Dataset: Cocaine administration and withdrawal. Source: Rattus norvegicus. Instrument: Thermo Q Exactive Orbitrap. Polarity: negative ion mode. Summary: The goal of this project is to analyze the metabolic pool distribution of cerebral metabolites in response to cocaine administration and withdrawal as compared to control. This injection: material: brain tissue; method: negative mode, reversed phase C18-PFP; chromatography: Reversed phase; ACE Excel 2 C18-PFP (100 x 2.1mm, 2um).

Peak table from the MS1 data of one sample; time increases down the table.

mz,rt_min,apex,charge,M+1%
457.1,2.47,8.0e3,-,-
997.8,2.47,7.6e3,1,66
915.9,2.48,1.1e4,-,-
446.2,2.48,8.5e3,1,34
227.1,2.49,9.3e3,-,-
917.2,2.49,6.0e3,-,-
273.1,2.49,1.2e4,1,20
351.2,2.49,9.2e3,-,-
297.0,2.49,8.2e3,1,24
417.3,2.49,7.9e3,-,-
410.1,2.49,7.9e3,-,-
883.6,2.49,6.7e3,-,-
206.1,2.49,6.5e3,-,-
657.5,2.49,6.2e3,1,63
924.2,2.49,5.8e3,-,-
202.1,2.50,2.2e4,-,-
912.6,2.51,1.6e4,-,-
896.1,2.51,8.6e3,-,-
280.2,2.51,7.8e3,-,-
923.8,2.51,7.7e3,-,-
380.1,2.52,3.4e4,1,25
833.9,2.52,1.3e4,-,-
839.2,2.52,9.1e3,-,-
450.2,2.52,7.9e3,1,36
904.2,2.52,6.3e3,-,-
515.2,2.52,5.8e3,-,-
895.3,2.52,5.7e3,-,-
245.1,2.53,1.4e4,-,-
871.0,2.53,6.0e3,-,-
834.6,2.54,2.2e4,1,47
954.4,2.54,1.5e4,1,34
975.1,2.54,1.2e4,1,62
871.4,2.54,1.1e4,-,-
548.1,2.54,1.1e4,-,-
864.2,2.54,8.5e3,-,-
933.5,2.54,7.0e3,-,-
882.5,2.54,6.5e3,-,-
960.7,2.54,6.3e3,-,-
953.8,2.54,6.0e3,-,-
126.1,2.55,1.8e4,-,-
549.2,2.55,1.1e4,-,-
876.9,2.55,1.1e4,-,-
862.7,2.55,7.1e3,-,-
915.4,2.56,3.5e4,1,19
221.1,2.56,2.4e4,1,16
764.2,2.56,7.2e3,-,-
750.9,2.57,3.7e4,-,-
144.0,2.57,2.8e4,-,-
989.7,2.57,2.4e4,-,-
990.3,2.57,1.9e4,-,-
991.0,2.57,7.4e3,-,-
214.1,2.57,7.2e3,-,-
926.7,2.57,6.2e3,-,-
145.0,2.57,6.1e3,-,-
576.2,2.58,1.7e4,-,-
728.7,2.58,1.1e4,-,-
762.1,2.58,7.9e3,-,-
763.2,2.58,6.3e3,-,-
598.2,2.58,5.9e3,-,-
729.2,2.58,2.7e4,1,23
284.1,2.58,7.2e3,-,-
617.4,2.58,6.9e3,-,-
259.1,2.59,1.1e4,-,-
801.2,2.59,7.8e3,1,48
486.2,2.59,7.7e3,1,44
485.3,2.59,6.3e3,-,-
302.1,2.59,6.1e3,1,27
287.0,2.59,5.8e3,-,-
839.5,2.60,1.5e4,1,61
265.2,2.60,1.4e4,-,-
215.2,2.60,1.0e4,-,-
373.2,2.60,8.0e3,-,-
968.2,2.60,7.0e3,-,-
840.0,2.61,1.5e4,1,47
427.3,2.61,8.6e3,-,-
949.3,2.61,6.6e3,-,-
829.0,2.62,2.9e4,1,45
436.2,2.62,2.5e4,1,31
851.2,2.62,1.6e4,1,69
512.0,2.62,1.0e4,1,37
453.9,2.62,9.4e3,1,45
206.6,2.62,8.3e3,-,-
873.2,2.62,7.6e3,1,75
478.2,2.62,7.1e3,1,49
577.3,2.62,6.8e3,-,-
844.5,2.62,6.4e3,-,-
828.4,2.62,6.0e3,-,-
988.4,2.62,5.7e3,-,-
869.3,2.62,1.7e4,1,32
226.2,2.62,9.3e3,-,-
880.8,2.62,8.9e3,-,-
507.9,2.62,6.8e3,1,51
759.6,2.62,6.0e3,1,59
958.3,2.62,5.7e3,-,-
271.2,2.63,1.4e4,-,-
773.5,2.63,7.0e3,-,-
571.7,2.63,5.8e3,-,-
194.1,2.64,2.1e4,-,-
803.7,2.64,1.4e4,-,-
411.2,2.64,1.1e4,1,37
767.2,2.64,8.3e3,-,-
766.5,2.64,7.0e3,-,-
755.1,2.65,3.1e4,1,35
288.2,2.65,1.4e4,-,-
627.9,2.65,1.0e4,-,-
409.3,2.65,6.1e3,-,-
123.1,2.66,1.0e4,-,-
610.3,2.66,8.6e3,-,-
813.5,2.66,6.9e3,-,-
925.7,2.66,6.1e3,-,-
897.6,2.66,1.6e4,-,-
878.5,2.66,9.2e3,-,-
792.9,2.66,7.4e3,1,75
931.6,2.66,7.4e3,-,-
898.3,2.67,2.0e4,1,33
888.1,2.67,1.6e4,1,42
793.2,2.67,1.2e4,-,-
789.3,2.67,1.0e4,1,56
908.9,2.67,1.0e4,1,36
897.3,2.67,9.0e3,-,-
950.3,2.67,7.4e3,-,-
922.3,2.67,6.0e3,-,-
946.6,2.68,6.5e3,1,42
342.3,2.68,5.9e3,-,-
916.2,2.69,1.8e4,-,-
915.6,2.69,1.6e4,-,-
923.3,2.69,1.1e4,-,-
992.4,2.69,5.8e3,1,78
780.1,2.69,5.7e3,-,-
922.7,2.70,1.4e4,1,54
944.1,2.70,1.4e4,1,48
973.1,2.70,1.3e4,1,53
955.4,2.70,7.2e3,-,-
834.5,2.70,6.0e3,1,47
984.5,2.70,5.8e3,-,-
875.2,2.70,2.6e4,1,34
236.2,2.70,2.0e4,-,-
562.3,2.70,1.3e4,1,36
951.8,2.70,9.6e3,-,-
271.2,2.70,9.1e3,1,21
927.4,2.70,6.9e3,1,50
762.5,2.71,1.1e4,-,-
951.3,2.71,1.0e4,1,84
373.2,2.71,1.0e4,-,-
943.6,2.71,6.4e3,-,-
916.7,2.72,2.2e4,1,36
571.4,2.72,1.3e4,-,-
471.2,2.72,1.1e4,-,-
522.2,2.72,6.6e3,1,36
222.7,2.73,9.8e3,-,-
883.3,2.73,6.8e3,-,-
872.1,2.73,6.2e3,-,-
814.3,2.73,2.4e4,-,-
402.2,2.73,2.1e4,-,-
996.8,2.73,2.0e4,-,-
199.5,2.73,1.4e4,-,-
828.5,2.73,1.1e4,-,-
859.2,2.73,8.8e3,-,-
206.5,2.73,6.4e3,-,-
828.9,2.74,3.0e4,1,38
837.1,2.74,2.8e4,1,58
355.2,2.74,9.2e3,-,-
942.2,2.74,8.6e3,-,-
674.3,2.74,8.0e3,-,-
655.3,2.74,6.0e3,-,-
587.9,2.75,2.5e4,1,21
436.2,2.75,1.8e4,1,30
851.1,2.75,1.0e4,-,-
304.1,2.75,6.4e3,-,-
629.4,2.75,6.2e3,-,-
904.8,2.76,8.4e3,-,-
467.2,2.76,7.4e3,-,-
933.3,2.76,6.2e3,-,-
378.1,2.77,2.4e4,1,19
242.2,2.77,2.2e4,1,17
380.2,2.77,1.7e4,-,-
782.2,2.77,6.5e3,-,-
823.3,2.77,3.3e4,1,69
800.3,2.77,3.1e4,-,-
230.2,2.77,1.5e4,1,16
822.6,2.77,1.3e4,-,-
780.6,2.77,1.3e4,-,-
845.2,2.77,1.3e4,1,63
498.0,2.77,1.0e4,1,31
759.7,2.77,6.6e3,-,-
207.1,2.77,6.4e3,-,-
359.2,2.78,1.1e4,-,-
462.1,2.78,9.9e3,1,45
793.4,2.78,7.8e3,-,-
444.1,2.78,6.7e3,-,-
941.2,2.78,5.8e3,-,-
631.3,2.79,1.1e4,1,47
969.1,2.79,1.0e4,1,82
425.3,2.79,9.4e3,-,-
520.2,2.79,6.6e3,-,-
672.4,2.80,1.2e4,1,29
908.1,2.80,6.6e3,-,-
377.3,2.80,6.4e3,-,-
305.1,2.81,1.2e4,1,28
839.5,2.81,1.1e4,-,-
861.2,2.81,8.8e3,-,-
370.1,2.81,7.7e3,-,-
388.1,2.81,7.5e3,-,-
736.2,2.81,1.0e4,-,-
862.2,2.81,8.9e3,-,-
931.4,2.81,8.4e3,1,60
911.3,2.81,5.7e3,1,63
410.2,2.82,1.6e4,1,33
413.4,2.82,1.0e4,-,-
867.1,2.82,6.7e3,-,-
265.1,2.83,1.2e4,-,-
761.2,2.83,9.0e3,1,33
870.9,2.83,5.7e3,-,-
997.3,2.84,1.9e4,-,-
359.1,2.84,1.9e4,-,-
750.0,2.84,1.7e4,-,-
263.1,2.84,1.3e4,-,-
996.5,2.84,1.3e4,-,-
379.2,2.84,1.2e4,-,-
492.5,2.84,1.0e4,-,-
815.1,2.84,8.2e3,-,-
229.1,2.84,8.1e3,-,-
760.9,2.84,7.7e3,1,38
746.2,2.84,6.6e3,-,-
868.9,2.84,6.3e3,-,-
381.2,2.84,5.8e3,-,-
606.7,2.85,7.6e3,-,-
954.2,2.85,7.1e3,-,-
607.7,2.85,5.7e3,-,-
940.6,2.85,2.0e4,-,-
522.1,2.85,1.7e4,1,28
950.9,2.85,1.1e4,-,-
574.2,2.85,7.1e3,1,49
939.3,2.86,1.6e4,-,-
206.0,2.87,3.3e4,1,13
543.4,2.87,1.7e4,-,-
724.6,2.87,8.4e3,-,-
981.6,2.87,7.6e3,-,-
300.2,2.87,7.3e3,-,-
853.3,2.87,7.2e3,1,56
354.2,2.87,6.1e3,-,-
699.1,2.88,3.2e4,1,26
388.1,2.88,1.0e4,-,-
350.1,2.88,9.6e3,-,-
340.2,2.88,7.5e3,-,-
927.6,2.88,6.2e3,-,-
465.2,2.89,7.2e3,-,-
336.0,2.89,3.6e4,1,16
441.3,2.89,3.2e4,1,25
859.1,2.89,2.1e4,-,-
495.0,2.89,1.8e4,-,-
860.5,2.89,1.2e4,-,-
318.1,2.89,1.2e4,-,-
497.1,2.89,8.7e3,-,-
282.0,2.89,8.0e3,-,-
267.2,2.89,6.7e3,-,-
644.2,2.89,6.5e3,-,-
284.1,2.89,6.0e3,-,-
328.3,2.90,2.5e4,-,-
330.2,2.90,2.0e4,1,24
329.3,2.90,1.0e4,-,-
496.1,2.90,1.0e4,-,-
912.5,2.90,9.4e3,-,-
987.1,2.90,7.4e3,-,-
437.0,2.90,7.3e3,-,-
866.2,2.90,7.2e3,-,-
542.1,2.90,6.1e3,-,-
463.2,2.90,6.0e3,-,-
880.8,2.90,5.9e3,-,-
863.0,2.90,5.9e3,-,-
983.1,2.90,5.8e3,-,-
622.2,2.91,2.7e4,1,53
843.0,2.91,2.5e4,1,54
330.3,2.91,1.9e4,1,26
748.9,2.91,1.6e4,-,-
750.0,2.91,1.6e4,1,48
985.1,2.91,1.5e4,-,-
518.0,2.91,1.0e4,-,-
944.9,2.91,9.8e3,-,-
624.2,2.91,9.5e3,1,53
893.1,2.91,9.3e3,-,-
332.1,2.91,8.6e3,-,-
243.9,2.91,8.4e3,-,-
303.2,2.91,7.1e3,-,-
614.3,2.91,6.9e3,-,-
845.7,2.91,6.8e3,-,-
905.4,2.91,6.7e3,-,-
557.3,2.91,6.4e3,-,-
791.4,2.91,6.2e3,-,-
641.2,2.91,5.8e3,-,-
278.1,2.91,5.8e3,-,-
989.4,2.91,5.7e3,1,89
428.3,2.91,3.7e4,1,43
642.0,2.91,3.1e4,1,17
183.1,2.91,2.3e4,-,-
479.2,2.91,2.3e4,-,-
841.1,2.91,2.2e4,1,81
894.7,2.91,2.0e4,1,53
845.0,2.91,1.6e4,-,-
825.0,2.91,1.6e4,1,80
704.8,2.91,1.5e4,-,-
660.1,2.91,1.5e4,1,51
638.0,2.91,1.3e4,-,-
876.8,2.91,1.3e4,-,-
692.1,2.91,1.3e4,-,-
860.1,2.91,1.2e4,-,-
319.1,2.91,1.2e4,-,-
951.8,2.91,1.2e4,1,54
258.1,2.91,1.1e4,-,-
519.2,2.91,1.1e4,-,-
658.2,2.91,1.1e4,1,33
855.2,2.91,1.1e4,1,57
833.3,2.91,1.0e4,-,-
930.1,2.91,1.0e4,1,61
637.0,2.91,1.0e4,-,-
165.1,2.91,9.2e3,-,-
227.1,2.91,9.0e3,-,-
870.2,2.91,8.9e3,-,-
991.8,2.91,8.8e3,-,-
748.2,2.91,8.4e3,-,-
635.7,2.91,8.3e3,-,-
828.2,2.91,8.3e3,-,-
578.1,2.91,7.9e3,1,26
663.0,2.91,7.6e3,-,-
296.1,2.91,7.5e3,-,-
355.2,2.91,7.2e3,-,-
780.5,2.91,6.9e3,-,-
908.5,2.91,6.9e3,-,-
342.3,2.91,6.7e3,-,-
466.1,2.91,6.6e3,-,-
925.6,2.91,6.4e3,-,-
793.2,2.91,6.3e3,-,-
501.2,2.91,5.9e3,-,-
281.4,2.91,5.9e3,-,-
474.3,2.92,3.4e4,1,40
849.2,2.92,2.0e4,1,31
839.1,2.92,1.7e4,1,63
850.1,2.92,1.7e4,1,59
302.3,2.92,1.5e4,-,-
922.2,2.92,1.4e4,-,-
857.0,2.92,1.2e4,1,71
383.2,2.92,1.2e4,-,-
981.2,2.92,1.2e4,-,-
960.8,2.92,1.1e4,-,-
517.7,2.92,1.1e4,-,-
639.1,2.92,1.0e4,-,-
438.2,2.92,9.2e3,-,-
958.1,2.92,9.1e3,-,-
932.3,2.92,9.0e3,1,58
439.2,2.92,8.6e3,-,-
796.1,2.92,8.2e3,-,-
874.5,2.92,7.8e3,-,-
716.7,2.92,7.3e3,-,-
804.0,2.92,6.9e3,1,68
178.2,2.92,6.2e3,-,-
459.2,2.92,5.8e3,-,-
443.9,2.93,3.4e4,1,21
956.7,2.93,2.6e4,-,-
446.1,2.93,1.9e4,-,-
922.7,2.93,1.9e4,1,72
958.8,2.93,1.6e4,-,-
734.0,2.93,1.1e4,-,-
782.9,2.93,1.1e4,-,-
573.3,2.93,1.0e4,-,-
699.4,2.93,1.0e4,-,-
240.2,2.93,9.0e3,-,-
813.0,2.93,6.9e3,-,-
460.1,2.93,6.8e3,-,-
980.3,2.93,6.4e3,-,-
913.1,2.93,5.8e3,-,-
900.1,2.93,3.6e4,1,51
558.8,2.93,2.6e4,-,-
581.1,2.93,2.4e4,1,39
270.1,2.93,2.3e4,1,24
560.1,2.93,2.1e4,-,-
583.2,2.93,1.5e4,1,51
945.6,2.93,1.3e4,1,72
848.6,2.93,1.1e4,-,-
477.4,2.93,9.3e3,-,-
909.0,2.93,9.0e3,1,48
558.2,2.93,8.5e3,-,-
585.3,2.93,7.9e3,1,36
781.6,2.93,7.3e3,-,-
272.1,2.93,7.1e3,-,-
760.0,2.93,6.6e3,-,-
467.3,2.93,6.3e3,-,-
680.9,2.93,5.8e3,-,-
606.9,2.94,3.2e4,-,-
607.9,2.94,3.0e4,-,-
784.5,2.94,2.6e4,-,-
732.0,2.94,2.2e4,1,40
491.0,2.94,1.2e4,1,50
654.0,2.94,9.9e3,-,-
293.2,2.94,8.9e3,-,-
731.2,2.94,8.8e3,-,-
340.3,2.94,8.3e3,1,38
936.8,2.94,6.6e3,-,-
967.0,2.94,6.3e3,-,-
155.1,2.94,6.0e3,-,-
790.0,2.94,5.9e3,-,-
